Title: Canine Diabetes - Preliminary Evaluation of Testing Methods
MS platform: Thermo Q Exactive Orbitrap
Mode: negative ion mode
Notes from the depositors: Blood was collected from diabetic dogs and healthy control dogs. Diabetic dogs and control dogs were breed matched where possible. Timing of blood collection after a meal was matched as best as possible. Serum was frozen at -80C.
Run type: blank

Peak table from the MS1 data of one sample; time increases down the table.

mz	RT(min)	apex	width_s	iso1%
237.111	10.43	3.5e4	2	-
141.019	10.43	3.1e4	1	-
139.004	10.43	2.8e4	1	-
161.045	10.43	2.7e4	1	-
93.007	10.44	1.1e5	1	-
94.925	10.44	4.7e4	17	-
285.134	10.44	2.0e4	3	-
93.007	10.45	1.1e5	2	-
517.263	10.47	3.3e4	3	29
466.266	10.47	2.6e4	2	33
287.150	10.48	3.0e4	2	-
171.103	10.50	2.0e4	4	-
301.072	10.52	7.0e4	2	16
329.233	10.53	4.2e4	3	26
310.163	10.55	5.8e4	2	17
217.063	10.55	4.6e4	3	13
278.153	10.55	2.0e4	2	-
173.118	10.55	1.0e5	2	8
153.007	10.55	2.2e4	7	-
180.079	10.55	2.1e4	4	-
93.007	10.56	1.1e5	7	-
210.041	10.59	6.5e4	4	12
517.263	10.59	3.6e4	2	28
466.266	10.59	2.6e4	2	-
94.980	10.62	3.1e4	7	-
169.087	10.64	9.7e4	3	12
98.024	10.64	5.3e4	15	-
267.087	10.64	3.8e4	3	22
94.925	10.65	4.4e4	5	-
93.007	10.69	1.2e5	12	-
141.092	10.70	4.3e4	3	13
329.233	10.70	2.5e4	3	-
94.925	10.72	4.8e4	4	-
227.129	10.73	4.4e4	2	-
225.150	10.75	8.2e4	3	18
90.933	10.77	2.2e4	7	-
93.007	10.81	1.1e5	2	3
122.036	10.81	2.2e4	4	-
169.087	10.84	6.7e4	3	15
164.084	10.85	2.1e4	4	-
88.988	10.88	6.2e4	1	-
431.229	10.88	2.5e4	2	28
489.104	10.89	2.9e4	3	-
83.036	10.90	3.2e4	74	-
187.134	10.91	1.2e5	3	13
309.171	10.92	6.4e4	2	20
465.208	10.94	4.6e4	2	22
93.007	10.95	1.2e5	12	-
98.024	10.95	5.3e4	9	-
459.191	10.95	5.0e4	3	30
387.192	10.95	4.9e4	2	23
170.944	10.96	8.7e4	317	-
127.874	10.96	2.6e4	33	-
203.129	10.96	4.0e4	3	7
301.165	10.97	2.4e4	2	-
251.126	10.99	2.6e4	2	-
207.103	10.99	2.2e4	2	-
88.988	11.01	6.4e4	1	-
88.004	11.01	5.3e4	22	-
431.228	11.02	2.2e4	2	15
107.036	11.05	2.6e4	2	-
122.036	11.05	2.5e4	2	-
187.134	11.06	3.5e4	3	-
439.247	11.06	1.2e5	4	27
459.191	11.06	5.3e4	3	29
98.024	11.06	5.2e4	15	-
465.208	11.07	4.4e4	3	22
375.238	11.07	2.7e4	2	-
466.266	11.07	2.1e4	3	16
387.192	11.07	4.6e4	2	24
157.012	11.07	2.6e4	215	-
173.118	11.08	3.9e4	13	-
152.035	11.08	3.2e4	4	-
441.244	11.08	4.5e4	4	-
517.263	11.08	2.2e4	4	-
403.270	11.09	4.2e4	3	23
215.165	11.09	3.4e4	2	-
180.080	11.11	6.3e4	4	-
179.071	11.11	1.4e5	3	-
181.087	11.11	3.4e4	3	8
93.007	11.13	1.2e5	4	-
92.928	11.14	6.9e4	23	-
239.060	11.16	1.2e5	3	-
240.059	11.16	2.1e4	3	-
93.007	11.17	1.3e5	2	-
90.933	11.17	2.8e4	22	-
93.007	11.20	1.2e5	3	-
211.134	11.21	4.0e4	3	9
125.097	11.21	8.3e4	3	12
237.074	11.22	8.7e4	3	14
94.980	11.25	3.4e4	56	-
93.007	11.26	1.2e5	3	-
88.988	11.27	5.0e4	4	-
107.036	11.27	3.9e4	5	-
199.097	11.29	5.8e4	3	16
280.168	11.30	3.6e4	13	-
272.187	11.30	2.5e4	13	-
187.134	11.32	7.5e4	2	12
237.113	11.32	2.7e4	2	-
290.197	11.32	1.0e5	14	-
